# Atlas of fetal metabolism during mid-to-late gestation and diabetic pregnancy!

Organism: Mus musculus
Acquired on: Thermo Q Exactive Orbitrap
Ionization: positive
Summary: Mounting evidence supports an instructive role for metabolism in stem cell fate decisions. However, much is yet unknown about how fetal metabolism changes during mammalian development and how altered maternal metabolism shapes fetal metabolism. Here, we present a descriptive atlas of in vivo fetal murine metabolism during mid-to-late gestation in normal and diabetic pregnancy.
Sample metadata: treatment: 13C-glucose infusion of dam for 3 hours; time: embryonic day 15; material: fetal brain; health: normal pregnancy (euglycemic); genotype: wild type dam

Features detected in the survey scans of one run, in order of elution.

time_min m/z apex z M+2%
17.45 286.2005 3.8e3 - -
17.51 212.0115 4.6e4 - -
17.51 278.9274 6.4e3 - -
17.51 240.9181 5.9e3 - -
17.51 121.9731 5.5e3 - -
17.51 299.9556 4.1e3 - -
17.57 222.9459 7.4e3 - -
17.57 178.9027 4.0e3 - -
17.63 103.0869 4.3e3 - -
17.63 258.9279 4.1e3 - -
17.69 120.9723 4.5e4 - -
17.69 219.9825 3.5e4 - -
17.69 296.9253 2.8e4 - -
17.69 340.9149 2.3e4 - -
17.69 136.9497 1.8e4 - -
17.69 162.0703 1.6e4 - -
17.69 196.9666 8.7e3 - -
17.69 102.0132 7.7e3 - -
17.69 536.8617 7.0e3 - -
17.69 215.0760 6.8e3 - -
17.69 198.9614 6.5e3 - -
17.69 252.0484 5.8e3 - -
17.69 161.9985 5.8e3 - -
17.69 340.0281 5.1e3 - -
17.69 522.8223 4.9e3 - -
17.69 76.0399 4.5e3 - -
17.69 82.0142 3.7e3 - -
17.74 212.1752 5.5e4 - -
17.74 162.9288 3.3e4 - -
17.74 203.9555 3.2e4 - -
17.74 195.9825 3.0e4 - -
17.74 406.8864 1.9e4 - -
17.74 422.8637 1.5e4 - -
17.74 378.8735 1.2e4 - -
17.74 524.8561 1.1e4 - -
17.74 384.9042 9.8e3 - -
17.74 178.9684 8.6e3 - -
17.74 218.8950 8.2e3 - -
17.74 458.8845 7.7e3 - -
17.74 154.9900 6.9e3 - -
17.74 266.9140 5.9e3 - -
17.74 608.8380 5.7e3 - -
17.74 173.1363 4.9e3 - -
17.74 284.8661 4.8e3 - -
17.74 544.8029 4.7e3 - -
17.74 260.9113 4.6e3 - -
17.74 135.0804 4.2e3 - -
17.80 186.9438 8.0e4 1 17
17.80 202.9214 7.2e4 - -
17.80 164.9298 3.6e4 - -
17.80 218.9482 2.7e4 - -
17.80 362.8967 2.0e4 - -
17.80 296.0506 1.7e4 - -
17.80 126.0526 1.6e4 - -
17.80 120.0236 1.4e4 - -
17.80 262.9376 1.3e4 - -
17.80 340.0404 1.2e4 - -
17.80 528.8284 9.3e3 - -
17.80 462.8571 8.8e3 - -
17.80 264.9330 8.4e3 - -
17.80 212.1173 8.0e3 - -
17.80 168.0435 7.2e3 - -
17.80 244.9020 5.0e3 - -
17.80 200.9506 4.6e3 - -
17.80 128.0818 4.0e3 - -
17.86 226.9360 6.0e4 1 13
17.86 328.9093 1.1e4 - -
17.86 306.9277 8.8e3 - -
17.86 280.9107 7.3e3 - -
17.86 384.8788 7.1e3 - -
17.86 490.8690 6.4e3 - -
17.86 167.0466 5.2e3 - -
17.86 146.9254 5.0e3 - -
17.92 292.9075 4.5e4 1 16
17.92 268.8927 4.0e4 - -
17.92 212.0623 3.9e4 - -
17.92 308.8851 2.2e4 - -
17.92 186.9116 1.6e4 - -
17.92 226.9039 1.5e4 - -
17.92 362.0222 1.1e4 - -
17.92 266.8963 1.1e4 - -
17.92 212.0746 1.1e4 - -
17.92 284.9195 9.6e3 - -
17.92 217.0816 8.4e3 - -
17.92 306.9014 8.3e3 - -
17.92 450.8500 7.2e3 - -
17.92 424.0225 6.6e3 - -
17.92 204.9224 6.5e3 - -
17.92 294.9221 5.7e3 - -
17.98 212.0905 6.2e4 - -
17.98 484.8941 4.5e4 - -
17.98 206.9430 4.0e4 - -
17.98 358.8790 3.0e4 - -
17.98 180.9637 2.9e4 - -
17.98 250.9325 2.6e4 - -
17.98 398.8715 2.5e4 - -
17.98 464.8433 2.1e4 - -
17.98 374.8561 1.4e4 - -
17.98 414.8485 1.2e4 - -
17.98 530.8129 1.0e4 - -
17.98 402.0146 9.8e3 - -
17.98 550.8119 5.2e3 - -
18.03 312.9065 2.3e4 - -
18.03 356.8964 1.8e4 - -
18.03 378.8783 1.7e4 - -
18.03 286.9276 1.3e4 - -
18.03 570.8080 8.7e3 - -
18.03 440.8762 8.0e3 - -
18.03 173.1166 7.1e3 - -
18.03 139.0292 6.6e3 - -
18.03 118.0727 6.0e3 - -
18.03 612.8126 4.8e3 - -
18.09 158.1649 2.0e5 1 -
18.09 444.8497 1.3e4 - -
18.09 506.8498 9.0e3 - -
18.09 549.8668 8.8e3 - -
18.09 90.1111 7.0e3 - -
18.09 136.0755 6.6e3 - -
18.09 219.0985 6.2e3 - -
18.09 484.8422 6.0e3 - -
18.09 590.8318 5.5e3 - -
18.09 421.3208 5.1e3 - -
18.09 200.2008 5.0e3 - -
18.14 581.8365 8.3e3 - -
18.14 633.3476 8.3e3 - -
18.14 749.8001 6.1e3 - -
18.20 570.8456 7.0e4 - -
18.20 674.8367 6.1e4 1 -
18.20 663.8459 5.1e4 - -
18.20 590.8545 3.6e4 - -
18.20 72.0814 3.6e4 - -
18.20 508.8455 3.1e4 - -
18.20 895.7834 2.6e4 - -
18.20 864.7823 1.4e4 - -
18.20 675.3384 1.2e4 2 -
18.20 517.8635 1.1e4 - -
18.20 957.7836 1.1e4 - -
18.20 706.3383 1.1e4 - -
18.20 782.7741 1.1e4 - -
18.20 791.7901 9.0e3 - -
18.20 728.3199 8.2e3 - -
18.20 592.8002 8.1e3 - -
18.20 127.0753 7.0e3 - -
18.25 380.8993 1.9e5 1 -
18.25 526.8819 1.6e5 1 5
18.25 340.8810 1.6e5 - -
18.25 632.8458 1.3e5 1 -
18.25 716.8277 1.3e5 1 -
18.25 548.8637 1.1e5 - -
18.25 402.8813 1.1e5 1 -
18.25 486.8635 1.0e5 - -
18.25 800.8100 9.9e4 1 -
18.25 464.8815 8.1e4 - -
18.25 424.8633 7.9e4 - -
18.25 884.7925 7.6e4 1 -
18.25 380.8735 7.4e4 - -
18.25 140.9712 7.0e4 - -
18.25 610.8638 6.7e4 - -
18.25 654.8277 6.6e4 - -
18.25 446.8451 6.5e4 - -
18.25 694.8458 6.2e4 1 -
18.25 758.8190 5.2e4 1 -
18.25 705.8368 4.8e4 - -
18.25 738.8096 4.6e4 - -
18.25 778.8282 4.4e4 - -
18.25 621.8549 4.4e4 - -
18.25 968.7751 4.3e4 1 -
18.25 926.7835 4.1e4 - -
18.25 727.8186 4.1e4 - -
18.25 676.8096 4.0e4 - -
18.25 842.8012 4.0e4 - -
18.25 256.0583 4.0e4 - -
18.25 747.8279 3.9e4 - -
18.25 685.8277 3.6e4 - -
18.25 822.7922 3.5e4 - -
18.25 769.8100 3.4e4 - -
18.25 643.8366 3.4e4 - -
18.25 853.7922 3.1e4 - -
18.25 906.7743 3.0e4 - -
18.25 592.8273 3.0e4 - -
18.25 698.7917 2.9e4 - -
18.25 811.8011 2.8e4 - -
18.25 789.8191 2.8e4 - -
18.25 601.8456 2.6e4 - -
18.25 228.9505 2.6e4 - -
18.25 614.8102 2.5e4 - -
18.25 552.8094 2.5e4 - -
18.25 486.8377 2.4e4 - -
18.25 212.0327 2.3e4 - -
18.25 937.7750 2.3e4 - -
18.25 579.8637 2.2e4 - -
18.25 873.8010 2.2e4 - -
18.25 696.8186 2.2e4 - -
18.25 862.8112 2.1e4 - -
18.25 831.8106 2.1e4 - -
18.25 979.7663 2.1e4 - -
18.25 530.8295 2.0e4 - -
18.25 216.0660 1.9e4 - -
18.25 915.7934 1.8e4 - -
18.25 990.7570 1.8e4 - -
18.25 946.7933 1.8e4 - -
18.25 559.8546 1.7e4 - -
18.25 780.8007 1.7e4 - -
18.25 143.9845 1.7e4 - -
18.25 358.8918 1.7e4 - -
18.25 612.8363 1.6e4 - -
18.25 257.0988 1.5e4 - -
18.25 760.7914 1.5e4 - -
18.25 166.9747 1.4e4 - -
18.25 405.1985 1.3e4 - -
18.25 717.3292 1.3e4 2 -
18.25 759.3208 1.3e4 2 -
18.25 664.3475 1.2e4 - -
18.25 927.2862 1.2e4 - -
18.25 801.3110 1.2e4 2 -
18.25 948.7629 1.2e4 - -
18.25 928.7547 1.1e4 - -
18.25 875.7725 1.1e4 - -
18.25 885.2937 1.0e4 2 -
18.25 720.7738 9.9e3 - -
18.25 843.3025 9.9e3 - -
18.25 104.0085 9.7e3 - -
18.25 969.2752 8.6e3 2 -
18.25 622.3567 8.5e3 - -
18.25 844.7744 8.3e3 - -
18.25 528.8545 8.3e3 - -
18.25 665.8177 8.0e3 - -
18.25 623.8261 7.8e3 - -
18.25 658.7722 7.5e3 - -
18.25 770.3108 7.5e3 - -
18.25 917.7641 7.3e3 - -
18.25 804.7561 7.3e3 - -
18.25 70.3157 5.3e3 - -
18.25 79.6470 5.1e3 - -
18.31 358.9174 1.4e5 - -
18.31 212.9353 9.1e4 - -
18.31 252.9277 7.4e4 - -
18.31 442.8996 4.8e4 - -
18.31 142.0053 4.3e4 - -
18.31 105.0425 3.2e4 - -
18.31 208.9381 3.1e4 - -
18.31 147.9978 2.6e4 - -
18.31 212.0589 2.6e4 - -
18.31 184.9610 1.9e4 - -
18.31 636.7922 1.4e4 - -
18.31 118.0056 8.9e3 - -
18.31 707.8087 8.8e3 - -
18.31 165.0118 8.1e3 - -
18.31 833.7827 7.6e3 - -
18.31 115.0755 7.0e3 - -
18.31 118.1001 6.2e3 - -
18.31 447.3455 5.6e3 - -
18.37 724.8140 1.8e4 - -
18.37 682.8234 1.8e4 - -
18.37 808.7963 1.5e4 - -
18.37 766.8047 1.4e4 - -
18.37 640.8325 1.4e4 - -
18.37 169.0038 1.4e4 - -
18.37 892.7786 1.0e4 - -
18.37 861.7773 1.0e4 - -
18.37 651.8232 9.9e3 - -
18.37 128.9598 9.8e3 - -
18.37 945.7607 9.5e3 - -
18.37 903.7698 8.7e3 - -
18.37 128.9163 7.9e3 - -
18.37 128.9710 7.6e3 - -
18.37 122.0601 6.7e3 - -
18.43 128.9918 3.4e4 - -
18.43 671.8321 1.9e4 - -
18.43 713.8232 1.2e4 - -
18.43 128.9387 1.1e4 - -
18.49 334.8729 7.7e4 - -
18.49 290.8833 7.6e4 - -
18.49 542.8555 5.9e4 - -
18.49 396.8732 5.0e4 - -
18.49 356.8547 4.1e4 - -
18.49 564.8373 3.8e4 - -
18.49 648.8191 3.5e4 - -
18.49 732.8015 3.2e4 - -
18.49 418.8553 2.9e4 - -
18.49 396.8473 2.5e4 - -
18.49 816.7840 2.3e4 - -
18.49 502.8375 2.3e4 - -
18.49 480.8555 2.1e4 - -
18.49 670.8012 1.9e4 - -
18.49 440.8373 1.7e4 - -
18.49 458.8733 1.4e4 - -
18.49 692.7833 1.2e4 - -
18.54 250.8910 1.8e5 - -
18.54 312.8910 1.1e5 - -
18.54 290.9093 4.6e4 - -
18.54 228.9092 4.4e4 - -
18.54 558.8295 4.1e4 - -
18.54 186.9177 3.1e4 - -
18.54 374.8913 2.7e4 - -
18.54 268.9014 2.1e4 - -
18.54 144.8809 2.1e4 - -
18.54 144.9730 1.9e4 - -
18.54 272.0321 1.9e4 - -
18.54 84.9117 1.7e4 - -
18.54 144.9214 1.5e4 - -
18.54 224.9118 1.3e4 - -
18.54 86.9090 6.7e3 - -
18.60 266.8649 1.5e5 - -
18.60 328.8650 7.6e4 - -
18.60 350.8469 5.0e4 - -
18.60 306.8573 4.7e4 - -
18.60 412.8471 3.9e4 - -
18.60 574.8034 3.5e4 - -
18.60 390.8652 2.1e4 - -
18.60 268.8629 2.1e4 - -
18.60 144.9464 1.4e4 - -
18.60 144.9087 1.3e4 - -
18.60 222.9168 1.2e4 - -
18.60 200.9349 1.0e4 - -
18.60 136.9460 7.6e3 - -
18.66 306.8832 5.7e4 - -
18.66 202.8916 5.1e4 - -
18.66 590.7774 4.7e4 - -
18.66 366.8209 3.9e4 - -
18.66 322.8313 3.8e4 - -
18.66 428.8212 3.4e4 - -
18.66 628.7331 3.2e4 - -
18.66 156.9452 2.7e4 - -
18.66 528.7770 1.6e4 - -
18.66 404.7770 1.0e4 - -
18.66 228.0062 9.6e3 - -
18.66 284.8752 8.8e3 - -
18.66 244.9246 8.0e3 - -
18.66 78.9639 7.6e3 - -
18.71 344.8389 8.8e4 - -
18.71 382.7948 4.4e4 - -
18.71 244.8831 4.4e4 - -
18.71 284.8369 4.1e4 - -
18.71 406.8393 3.5e4 - -
18.71 160.8467 3.5e4 - -
18.71 728.6886 2.4e4 - -
18.71 690.7328 1.7e4 - -
18.71 928.6001 1.2e4 - -
18.71 118.0519 6.9e3 - -
18.77 282.8388 1.6e5 - -
18.77 122.9455 1.6e5 - -
18.77 444.7952 5.5e4 - -
18.77 606.7514 5.4e4 - -
18.77 80.9543 4.8e4 - -
18.77 176.8118 4.5e4 - -
18.77 644.7075 3.9e4 - -
18.77 506.7953 2.8e4 - -
18.77 160.9228 2.8e4 - -
18.77 544.7513 2.4e4 - -
18.77 706.7068 2.2e4 - -
18.77 608.7494 2.2e4 - -
18.77 176.8651 1.8e4 - -
18.77 646.7055 1.8e4 - -
18.77 446.7928 1.6e4 - -
18.77 124.9436 1.5e4 - -
18.77 482.7509 1.5e4 - -
18.77 746.6614 1.4e4 - -
18.77 249.9467 1.2e4 - -
18.77 160.8921 1.1e4 - -
18.77 682.6613 1.1e4 - -
18.77 808.6611 1.0e4 - -
18.77 794.6382 1.0e4 - -
18.77 726.6816 1.0e4 - -
18.77 694.6826 9.3e3 - -
18.77 546.7491 9.1e3 - -
18.77 733.6706 8.9e3 - -
18.77 784.6149 8.8e3 - -
18.77 462.1449 7.5e3 - -
18.77 212.1169 7.4e3 - -
18.77 826.6370 7.3e3 - -
18.83 79.9902 1.0e5 - -
18.83 622.7252 8.5e4 - -
18.83 422.8132 8.4e4 - -
18.83 232.0398 5.8e4 - -
18.83 354.7789 4.3e4 - -
18.83 324.8549 4.2e4 - -
18.83 94.9199 4.0e4 - -
18.83 338.8052 3.7e4 - -
18.83 462.7668 3.3e4 - -
18.83 722.6807 3.0e4 1 56
18.83 744.6628 2.6e4 - -
18.83 524.7674 2.6e4 - -
18.83 222.9014 2.3e4 - -
18.83 421.1724 2.3e4 - -
18.83 98.9261 2.2e4 - -
18.83 164.8973 2.2e4 - -
18.83 762.6357 2.0e4 - -
18.83 176.9068 2.0e4 - -
18.83 273.0729 1.9e4 - -
18.83 416.7411 1.9e4 - -
18.83 740.6535 1.8e4 - -
18.83 862.5919 1.7e4 - -
18.83 844.6190 1.7e4 - -
18.83 384.7928 1.5e4 - -
18.83 420.7509 1.5e4 - -
18.83 806.6634 1.4e4 - -
18.83 824.6366 1.4e4 - -
18.83 356.7768 1.3e4 - -
18.83 946.5723 1.3e4 - -
